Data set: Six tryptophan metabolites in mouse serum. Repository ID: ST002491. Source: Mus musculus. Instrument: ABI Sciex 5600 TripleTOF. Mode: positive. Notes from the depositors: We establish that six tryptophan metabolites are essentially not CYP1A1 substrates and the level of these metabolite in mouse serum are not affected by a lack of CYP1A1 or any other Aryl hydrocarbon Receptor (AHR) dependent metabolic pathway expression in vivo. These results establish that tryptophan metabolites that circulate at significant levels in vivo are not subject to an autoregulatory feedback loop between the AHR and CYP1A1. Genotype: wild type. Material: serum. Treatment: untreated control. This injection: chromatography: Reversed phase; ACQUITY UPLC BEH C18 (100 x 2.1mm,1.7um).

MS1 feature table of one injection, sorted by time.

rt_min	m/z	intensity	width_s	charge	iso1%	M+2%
8.87	197.1165	1.4e2	31	-	-	-
8.87	443.2587	1.3e2	21	-	-	-
8.87	209.9350	1.2e2	24	-	-	-
8.91	295.1515	1.4e3	10	-	-	-
8.91	459.2560	1.2e3	10	1	17	-
8.91	122.9636	9.6e2	183	-	-	-
8.91	484.3498	6.4e2	29	-	-	-
8.91	186.9562	5.0e2	342	-	-	-
8.91	297.1332	4.7e2	12	-	-	-
8.91	440.3223	4.0e2	14	-	-	-
8.91	686.4744	3.9e2	7	-	-	-
8.91	143.9585	3.7e2	173	-	-	-
8.91	215.0898	3.6e2	17	-	-	-
8.91	558.4210	3.5e2	31	-	-	-
8.91	256.0800	3.4e2	24	-	-	-
8.91	101.0586	3.3e2	12	-	-	-
8.91	584.4075	3.3e2	43	-	-	-
8.91	743.5110	3.0e2	19	-	-	-
8.91	279.1583	3.0e2	59	-	-	-
8.91	448.2904	2.9e2	17	-	-	-
8.91	236.9386	2.8e2	154	-	-	-
8.91	125.9635	2.8e2	24	-	-	-
8.91	155.0677	2.8e2	10	-	-	-
8.91	476.2934	2.7e2	10	-	-	-
8.91	380.2568	2.5e2	36	-	-	-
8.91	283.1155	2.5e2	7	-	-	-
8.91	341.1592	2.4e2	12	-	-	-
8.91	245.1020	2.4e2	14	-	-	-
8.91	193.1214	2.2e2	48	-	-	-
8.91	171.9924	2.1e2	48	-	-	-
8.91	498.3268	2.1e2	12	-	-	-
8.91	301.1379	1.9e2	26	-	-	-
8.91	77.9982	1.9e2	62	-	-	-
8.91	183.1006	1.8e2	31	-	-	-
8.91	294.1936	1.7e2	12	-	-	-
8.91	139.9630	1.6e2	24	-	-	-
8.91	365.1939	1.6e2	12	-	-	-
8.91	154.9661	1.5e2	26	-	-	-
8.91	324.2396	1.5e2	19	-	-	-
8.91	371.3157	1.4e2	33	-	-	-
8.95	417.1631	4.4e2	14	-	-	-
8.95	575.3372	2.4e2	36	-	-	-
8.95	374.2192	2.2e2	10	-	-	-
8.95	249.1843	1.6e2	36	-	-	-
8.95	289.1241	1.5e2	19	-	-	-
8.95	423.2586	1.3e2	36	-	-	-
8.99	516.2984	1.4e3	10	1	45	17
8.99	237.1091	6.8e2	17	-	-	-
8.99	126.9644	5.0e2	176	-	-	-
8.99	251.1631	3.6e2	21	-	-	-
8.99	333.1541	3.1e2	14	-	-	-
8.99	379.2319	2.1e2	19	-	-	-
8.99	539.3421	1.6e2	38	-	-	-
8.99	138.9772	1.5e2	40	-	-	-
9.03	538.2798	1.2e3	12	-	-	-
9.03	462.2664	6.0e2	10	-	-	-
9.03	498.2865	5.8e2	10	-	-	-
9.03	389.2139	1.3e2	19	-	-	-
9.03	257.1008	1.1e2	26	-	-	-
9.07	500.3762	3.3e2	40	-	-	-
9.07	561.3607	3.2e2	19	-	-	-
9.07	581.3499	3.1e2	12	-	-	-
9.07	382.2784	2.0e2	50	-	-	-
9.07	397.1897	1.8e2	26	-	-	-
9.07	158.1534	1.4e2	67	-	-	-
9.07	131.9672	1.4e2	10	-	-	-
9.07	461.2718	1.2e2	26	-	-	-
9.11	338.2206	4.2e2	14	-	-	-
9.11	374.2232	3.9e2	12	-	-	-
9.11	442.3377	3.8e2	21	-	-	-
9.11	454.3027	3.6e2	45	-	-	-
9.11	352.2374	3.4e2	36	-	-	-
9.11	84.9594	3.2e2	185	-	-	-
9.11	287.1462	3.2e2	112	-	-	-
9.11	293.1347	3.1e2	10	-	-	-
9.11	60.0441	3.0e2	188	-	-	-
9.11	258.1401	2.9e2	21	-	-	-
9.11	506.3393	2.7e2	57	-	-	-
9.11	310.2284	2.4e2	45	-	-	-
9.11	191.1038	2.3e2	21	-	-	-
9.11	267.1547	2.2e2	19	-	-	-
9.11	325.1620	2.0e2	24	-	-	-
9.11	137.9634	1.6e2	64	-	-	-
9.11	403.2321	1.4e2	29	-	-	-
9.11	277.1023	1.3e2	29	-	-	-
9.11	234.0969	1.0e2	14	-	-	-
9.15	985.4357	2.1e2	19	-	-	-
9.19	222.1468	7.6e2	12	-	-	-
9.19	200.1643	3.8e2	10	-	-	-
9.19	300.2160	2.6e2	17	-	-	-
9.19	171.1005	1.6e2	12	-	-	-
9.19	985.7552	1.5e2	12	-	-	-
9.23	498.2888	6.4e2	12	-	-	-
9.23	628.4336	4.0e2	17	-	-	-
9.23	597.3868	3.0e2	31	-	-	-
9.23	985.4914	2.3e2	12	-	-	-
9.23	383.2058	2.2e2	12	-	-	-
9.23	649.4119	1.7e2	57	-	-	-
9.23	936.2602	1.6e2	12	-	-	-
9.23	619.3626	1.5e2	29	-	-	-
9.23	309.1654	1.1e2	24	-	-	-
9.27	875.1071	1.3e3	12	-	-	-
9.27	700.3849	3.5e2	10	-	-	-
9.27	999.5495	3.0e2	12	-	-	-
9.27	128.9697	1.1e2	17	-	-	-
9.31	777.8716	1.3e3	10	-	-	-
9.31	976.3935	1.3e3	12	-	-	-
9.31	683.5772	1.2e3	10	-	-	-
9.31	874.9818	1.2e3	12	-	-	-
9.31	777.7612	1.1e3	10	3	105	-
9.31	875.3575	8.6e2	10	-	-	-
9.31	778.2064	7.7e2	10	-	-	-
9.31	874.7277	7.2e2	10	2	157	-
9.31	999.6921	7.1e2	10	-	-	-
9.31	999.8307	6.9e2	10	-	-	-
9.31	777.6485	6.4e2	10	3	184	-
9.31	700.0850	5.2e2	10	-	-	-
9.31	875.4801	5.0e2	12	-	-	-
9.31	975.3920	4.6e2	7	-	-	-
9.31	999.9745	4.5e2	10	-	-	-
9.31	875.6076	3.9e2	7	-	-	-
9.31	874.6020	3.5e2	10	-	-	-
9.31	621.5233	3.5e2	10	-	-	-
9.31	860.8316	3.4e2	12	-	-	-
9.31	860.7092	3.3e2	10	-	-	-
9.31	281.1377	2.9e2	10	-	-	-
9.31	936.2162	2.1e2	12	-	-	-
9.31	299.1133	1.6e2	12	-	-	-
9.31	231.1589	1.6e2	43	-	-	-
9.31	625.3778	1.6e2	10	-	-	-
9.31	267.1237	1.4e2	21	-	-	-
9.31	265.1406	1.4e2	19	-	-	-
9.31	414.2701	1.4e2	24	-	-	-
9.35	976.2507	1.9e3	10	-	-	-
9.35	854.4694	1.6e3	10	-	-	-
9.35	758.9741	1.5e3	10	-	-	-
9.35	975.5346	1.5e3	10	1	41	-
9.35	683.3765	1.2e3	10	-	-	-
9.35	683.4760	1.1e3	10	-	-	-
9.35	854.5953	1.1e3	12	-	-	-
9.35	759.6403	1.1e3	12	-	-	-
9.35	683.2756	9.4e2	10	2	49	-
9.35	683.1759	5.9e2	10	2	106	-
9.35	758.8624	5.3e2	10	-	-	-
9.35	983.5250	3.8e2	14	-	-	-
9.35	983.2370	3.1e2	17	-	-	-
9.35	860.5846	2.9e2	10	-	-	-
9.35	303.1528	1.5e2	14	-	-	-
9.39	628.4258	1.7e2	17	-	-	-
9.39	984.8039	1.4e2	14	-	-	-
9.39	161.0962	7.7e1	14	-	-	-
9.43	315.1424	3.7e2	17	-	-	-
9.43	241.8836	2.4e2	133	-	-	-
9.43	429.2454	2.3e2	114	-	-	-
9.43	440.2901	1.5e2	29	-	-	-
9.43	138.9746	1.3e2	21	-	-	-
9.43	534.3328	1.1e2	19	-	-	-
9.47	496.2733	7.7e2	10	-	-	-
9.47	821.3662	5.9e2	17	-	-	-
9.47	249.1090	5.7e2	12	-	-	-
9.47	528.3746	5.3e2	10	-	-	-
9.47	131.9293	4.3e2	133	-	-	-
9.47	209.1169	4.3e2	10	-	-	-
9.47	611.3974	4.1e2	12	-	-	-
9.47	142.9654	3.2e2	12	-	-	-
9.47	291.1586	2.9e2	12	-	-	-
9.47	181.1220	2.7e2	17	-	-	-
9.47	503.2846	2.6e2	31	-	-	-
9.47	149.0228	2.5e2	97	-	-	-
9.47	267.1586	2.5e2	21	-	-	-
9.47	349.1949	2.3e2	26	-	-	-
9.47	253.1808	2.0e2	19	-	-	-
9.47	713.4696	1.9e2	40	-	-	-
9.47	345.1865	1.9e2	24	-	-	-
9.47	663.4301	1.9e2	24	-	-	-
9.47	371.1039	1.8e2	40	-	-	-
9.47	85.9405	1.7e2	114	-	-	-
9.47	330.1602	1.7e2	12	-	-	-
9.47	531.3139	1.4e2	43	-	-	-
9.51	237.1481	4.2e2	14	-	-	-
9.62	216.1947	1.1e3	7	-	-	-
9.62	514.2832	6.7e2	17	-	-	-
9.62	628.4305	1.9e2	12	-	-	-
9.62	280.2110	1.3e2	14	-	-	-
9.62	397.1830	1.3e2	17	-	-	-
9.62	98.0000	7.2e1	17	-	-	-
9.66	385.2204	4.9e2	10	-	-	-
9.66	98.9611	4.8e2	90	-	-	-
9.66	415.2303	4.4e2	29	-	-	-
9.66	669.4377	3.9e2	10	-	-	-
9.66	299.1813	3.6e2	12	-	-	-
9.66	208.9435	3.4e2	114	-	-	-
9.66	468.3196	3.3e2	21	-	-	-
9.66	184.9852	3.2e2	55	-	-	-
9.66	539.3438	3.0e2	12	-	-	-
9.66	382.2424	2.6e2	12	-	-	-
9.66	440.2848	2.5e2	12	-	-	-
9.66	247.8935	2.4e2	21	-	-	-
9.66	243.1590	2.4e2	7	-	-	-
9.66	301.0748	2.3e2	17	-	-	-
